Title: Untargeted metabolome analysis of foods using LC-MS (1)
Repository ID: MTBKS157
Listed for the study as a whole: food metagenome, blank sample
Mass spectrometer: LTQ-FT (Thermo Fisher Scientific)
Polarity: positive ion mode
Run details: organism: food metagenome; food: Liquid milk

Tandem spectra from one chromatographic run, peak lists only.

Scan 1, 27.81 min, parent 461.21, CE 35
Mass | INTENSITY
242.147 | 82
244.829 | 66
283.136 | 6
295.180 | 10
305.266 | 28
372.374 | 16
388.148 | 14
397.165 | 19
424.824 | 77
429.404 | 7
432.951 | 8
436.093 | 14
436.929 | 29
437.992 | 25
441.198 | 16
442.888 | 85
443.729 | 26
446.977 | 100
447.883 | 54
449.352 | 6
452.874 | 37

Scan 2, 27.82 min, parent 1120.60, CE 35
Mass | INTENSITY
569.528 | 47
860.939 | 100

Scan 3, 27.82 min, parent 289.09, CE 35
Mass | INTENSITY
126.953 | 100
176.919 | 6
211.167 | 18
225.159 | 12
235.051 | 10
241.240 | 13
253.127 | 10
271.159 | 76

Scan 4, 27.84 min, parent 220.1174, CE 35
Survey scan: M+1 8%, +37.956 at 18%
Mass | INTENSITY
89.867 | 20
116.016 | 3
174.076 | 4
184.026 | 25
202.066 | 100

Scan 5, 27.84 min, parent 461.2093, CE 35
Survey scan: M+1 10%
Mass | INTENSITY
213.143 | 2
242.085 | 100
244.813 | 25
332.196 | 9
345.147 | 3
362.054 | 3
372.868 | 5
387.795 | 5
391.304 | 9
420.245 | 7
421.325 | 3
424.946 | 20
438.763 | 9
439.376 | 7
443.197 | 3
447.132 | 38
447.817 | 4
452.750 | 7

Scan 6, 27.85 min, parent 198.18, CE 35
Mass | INTENSITY
70.088 | 6
83.024 | 100
92.992 | 40
94.918 | 22
105.045 | 20
106.977 | 56
110.982 | 75
114.024 | 12
121.011 | 25
125.082 | 20
138.148 | 29
138.935 | 45
141.986 | 15
142.992 | 5
152.003 | 6
154.198 | 18
156.891 | 42
163.041 | 13
177.926 | 19
181.197 | 9

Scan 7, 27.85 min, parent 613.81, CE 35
Mass | INTENSITY
584.177 | 100
595.560 | 93

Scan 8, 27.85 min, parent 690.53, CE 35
Mass | INTENSITY
257.713 | 100
653.981 | 50

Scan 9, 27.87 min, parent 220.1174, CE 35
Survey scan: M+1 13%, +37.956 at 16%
Mass | INTENSITY
89.886 | 19
115.853 | 3
174.053 | 3
184.121 | 29
202.133 | 100

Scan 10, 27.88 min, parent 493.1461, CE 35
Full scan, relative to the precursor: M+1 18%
Mass | INTENSITY
274.089 | 3
312.833 | 2
328.095 | 3
345.139 | 92
363.095 | 46
385.913 | 4
404.076 | 5
439.416 | 2
457.135 | 41
472.766 | 6
475.134 | 100
475.832 | 3

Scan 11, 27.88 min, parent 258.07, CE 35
Mass | INTENSITY
123.128 | 100
165.923 | 12
213.819 | 17
240.208 | 44

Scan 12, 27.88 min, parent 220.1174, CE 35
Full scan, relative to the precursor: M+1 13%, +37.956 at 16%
Mass | INTENSITY
89.976 | 11
90.953 | 4
115.858 | 3
175.129 | 3
185.060 | 25
203.067 | 100

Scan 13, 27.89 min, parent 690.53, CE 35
Mass | INTENSITY
550.806 | 100
620.296 | 71
621.936 | 40

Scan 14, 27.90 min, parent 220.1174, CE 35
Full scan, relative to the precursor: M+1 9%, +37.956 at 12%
Mass | INTENSITY
89.976 | 23
116.016 | 4
174.024 | 6
183.995 | 26
202.086 | 100

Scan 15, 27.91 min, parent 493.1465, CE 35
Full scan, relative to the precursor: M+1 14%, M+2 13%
Mass | INTENSITY
327.060 | 3
345.166 | 41
363.129 | 47
386.081 | 2
404.169 | 4
457.135 | 46
474.079 | 2
475.208 | 100

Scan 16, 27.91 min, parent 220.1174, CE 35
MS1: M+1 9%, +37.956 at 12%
Mass | INTENSITY
89.947 | 17
90.943 | 8
116.928 | 2
175.122 | 8
185.060 | 22
203.111 | 100

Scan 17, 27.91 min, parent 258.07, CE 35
Mass | INTENSITY
103.967 | 8
131.098 | 16
168.861 | 45
172.038 | 16
177.902 | 14
191.135 | 25
199.876 | 26
209.852 | 80
212.161 | 29
217.042 | 93
223.219 | 6
227.170 | 37
231.095 | 11
240.155 | 100
240.961 | 78
249.008 | 33

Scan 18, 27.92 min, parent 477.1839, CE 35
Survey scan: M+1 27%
Mass | INTENSITY
258.143 | 100
345.189 | 7
347.115 | 31
388.208 | 20
418.134 | 5
429.115 | 10
459.150 | 85
468.716 | 4

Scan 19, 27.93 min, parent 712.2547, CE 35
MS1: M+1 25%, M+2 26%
Mass | INTENSITY
464.952 | 72
613.987 | 54
664.044 | 100

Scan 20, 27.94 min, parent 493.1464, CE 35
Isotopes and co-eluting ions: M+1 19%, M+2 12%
Mass | INTENSITY
345.131 | 49
363.030 | 52
403.073 | 3
420.774 | 2
457.156 | 46
475.211 | 100

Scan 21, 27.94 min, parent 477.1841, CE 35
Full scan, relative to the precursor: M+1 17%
Mass | INTENSITY
258.189 | 20
347.200 | 73
388.151 | 7
418.893 | 7
441.050 | 20
459.202 | 100

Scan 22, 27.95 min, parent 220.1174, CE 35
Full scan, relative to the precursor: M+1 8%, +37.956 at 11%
Mass | INTENSITY
90.971 | 7
175.111 | 3
185.102 | 27
202.205 | 8
203.073 | 100

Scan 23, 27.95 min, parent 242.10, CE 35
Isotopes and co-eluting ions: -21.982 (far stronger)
Mass | INTENSITY
111.968 | 23
153.020 | 36
194.080 | 2
201.029 | 4
210.136 | 2
219.004 | 2
224.156 | 100
225.126 | 2

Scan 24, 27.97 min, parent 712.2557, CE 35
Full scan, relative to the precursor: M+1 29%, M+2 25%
Mass | INTENSITY
466.491 | 100
478.111 | 30
511.293 | 28
528.187 | 35
669.592 | 91

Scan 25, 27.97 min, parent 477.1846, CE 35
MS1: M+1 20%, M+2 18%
Mass | INTENSITY
200.851 | 6
258.110 | 24
275.719 | 8
347.036 | 42
388.084 | 11
459.304 | 100
463.038 | 12

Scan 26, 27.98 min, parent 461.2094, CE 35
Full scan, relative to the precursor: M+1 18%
Mass | INTENSITY
221.075 | 12
242.001 | 100
243.130 | 50
314.315 | 12
421.375 | 7
444.182 | 11
447.394 | 17

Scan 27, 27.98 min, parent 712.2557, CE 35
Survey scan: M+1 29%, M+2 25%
Mass | INTENSITY
695.737 | 100

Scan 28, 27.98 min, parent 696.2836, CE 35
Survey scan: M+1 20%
Mass | INTENSITY
341.823 | 50
616.325 | 100

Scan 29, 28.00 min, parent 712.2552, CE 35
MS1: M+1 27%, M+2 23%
Mass | INTENSITY
480.131 | 9
493.178 | 100
503.519 | 42
588.896 | 26
613.956 | 27
693.815 | 27

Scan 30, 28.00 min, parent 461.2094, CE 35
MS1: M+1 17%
Mass | INTENSITY
215.151 | 5
242.220 | 66
243.103 | 100
378.898 | 8
396.198 | 16
404.360 | 26
412.790 | 9
426.164 | 21
444.388 | 17

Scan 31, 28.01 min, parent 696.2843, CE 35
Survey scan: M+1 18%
Mass | INTENSITY
459.069 | 43
477.194 | 100
491.140 | 18
503.735 | 27
586.552 | 38
611.562 | 28
614.999 | 34
624.716 | 11
630.055 | 11
652.270 | 53
673.084 | 22
675.930 | 17
678.244 | 49

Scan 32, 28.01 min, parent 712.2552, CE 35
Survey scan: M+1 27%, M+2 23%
Mass | INTENSITY
479.968 | 19
495.052 | 6
534.213 | 42
542.365 | 29
614.192 | 18
615.977 | 100
657.514 | 60
683.623 | 30
696.254 | 16

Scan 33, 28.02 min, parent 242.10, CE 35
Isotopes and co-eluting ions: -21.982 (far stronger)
Mass | INTENSITY
111.908 | 27
152.971 | 26
194.147 | 3
224.083 | 100

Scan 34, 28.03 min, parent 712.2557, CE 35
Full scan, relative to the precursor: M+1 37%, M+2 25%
Mass | INTENSITY
564.310 | 16
615.098 | 85
633.161 | 61
694.769 | 100
696.407 | 9

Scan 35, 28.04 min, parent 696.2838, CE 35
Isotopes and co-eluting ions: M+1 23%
Mass | INTENSITY
454.093 | 11
477.297 | 100
516.043 | 14
576.250 | 13
614.799 | 10
618.203 | 13
620.481 | 10
644.186 | 7
661.755 | 20
663.768 | 25

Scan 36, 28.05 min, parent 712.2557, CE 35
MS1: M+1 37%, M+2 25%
Mass | INTENSITY
533.951 | 71
616.185 | 100
698.452 | 30

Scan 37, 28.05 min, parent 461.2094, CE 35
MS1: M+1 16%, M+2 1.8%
Mass | INTENSITY
242.164 | 100
243.175 | 56
245.902 | 3
314.737 | 9
374.283 | 6
426.283 | 11
444.269 | 39
447.231 | 11

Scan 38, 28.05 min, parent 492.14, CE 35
Mass | INTENSITY
260.073 | 6
344.199 | 16
360.676 | 5
362.119 | 39
385.217 | 11
403.118 | 29
456.181 | 40
474.253 | 100

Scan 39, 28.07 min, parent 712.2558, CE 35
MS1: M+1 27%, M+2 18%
Mass | INTENSITY
683.624 | 100

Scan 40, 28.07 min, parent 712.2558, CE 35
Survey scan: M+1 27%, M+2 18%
Mass | INTENSITY
615.942 | 48
661.135 | 100

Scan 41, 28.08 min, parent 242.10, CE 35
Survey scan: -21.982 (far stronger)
Mass | INTENSITY
112.001 | 22
153.007 | 34
171.192 | 3
194.115 | 2
224.060 | 100

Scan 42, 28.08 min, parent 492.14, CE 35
Mass | INTENSITY
247.312 | 5
304.297 | 4
344.110 | 22
345.156 | 2
362.172 | 79
383.951 | 2
385.348 | 4
403.177 | 19
456.183 | 52
474.176 | 100

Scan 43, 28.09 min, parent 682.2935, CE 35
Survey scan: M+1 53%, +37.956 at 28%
Mass | INTENSITY
552.283 | 40
563.700 | 100
579.266 | 81
584.190 | 60
636.039 | 83
646.107 | 60
664.082 | 61

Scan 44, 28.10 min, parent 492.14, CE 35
Mass | INTENSITY
247.042 | 5
273.141 | 3
314.124 | 6
344.246 | 25
345.057 | 4
362.144 | 100
377.352 | 2
385.139 | 11
403.141 | 36
438.093 | 4
456.089 | 50
473.480 | 25
474.281 | 85

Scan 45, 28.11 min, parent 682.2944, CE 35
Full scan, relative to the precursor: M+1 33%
Mass | INTENSITY
463.117 | 78
563.300 | 23
664.417 | 20
673.849 | 100

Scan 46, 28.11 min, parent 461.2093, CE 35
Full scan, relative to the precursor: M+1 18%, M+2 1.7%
Mass | INTENSITY
242.067 | 8
242.983 | 16
244.181 | 8
275.014 | 9
285.183 | 7
315.271 | 11
333.207 | 100
345.970 | 3
353.210 | 5
374.295 | 94
394.844 | 4
427.275 | 27
445.264 | 50

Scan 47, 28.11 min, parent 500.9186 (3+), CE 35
Mass | INTENSITY
251.121 | 6
263.388 | 8
309.872 | 6
318.858 | 6
326.170 | 29
326.843 | 15
335.746 | 5
353.474 | 6
376.390 | 37
402.799 | 7
411.630 | 12
412.399 | 8
417.223 | 8
425.978 | 79
440.788 | 5
446.879 | 12
472.296 | 7
482.337 | 5
554.464 | 12
617.190 | 8
651.481 | 100
652.560 | 27
674.013 | 8
682.380 | 12
733.606 | 11
750.458 | 8
850.573 | 18
851.667 | 6

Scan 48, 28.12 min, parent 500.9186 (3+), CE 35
Mass | INTENSITY
251.170 | 10
311.491 | 7
326.170 | 18
326.860 | 10
361.401 | 13
362.751 | 8
376.612 | 19
391.192 | 6
411.811 | 28
413.147 | 7
414.459 | 8
417.705 | 7
425.684 | 21
426.531 | 25
467.274 | 6
492.879 | 7
537.389 | 6
554.699 | 12
582.648 | 11
617.081 | 9
626.091 | 16
651.445 | 100
652.537 | 55
653.672 | 6
682.526 | 19
750.284 | 7
850.463 | 8
851.489 | 14

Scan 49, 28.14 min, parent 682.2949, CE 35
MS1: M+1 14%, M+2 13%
Mass | INTENSITY
374.398 | 6
453.986 | 15
502.057 | 19
548.056 | 21
563.188 | 74
566.735 | 24
572.648 | 58
624.839 | 15
634.283 | 29
672.737 | 100

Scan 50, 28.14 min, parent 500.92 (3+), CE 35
Mass | INTENSITY
309.418 | 8
326.300 | 26
362.300 | 5
376.613 | 20
379.294 | 5
403.879 | 5
412.169 | 16
416.887 | 23
425.262 | 14
426.060 | 26
436.326 | 9
446.956 | 13
454.561 | 4
473.619 | 5
483.220 | 4
495.219 | 10
554.490 | 9
582.352 | 5
616.900 | 8
617.850 | 7
651.423 | 100
652.560 | 42
682.660 | 17
733.527 | 7
750.346 | 9
751.476 | 13
850.549 | 19
851.559 | 8

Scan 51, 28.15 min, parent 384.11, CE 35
Mass | INTENSITY
252.082 | 100
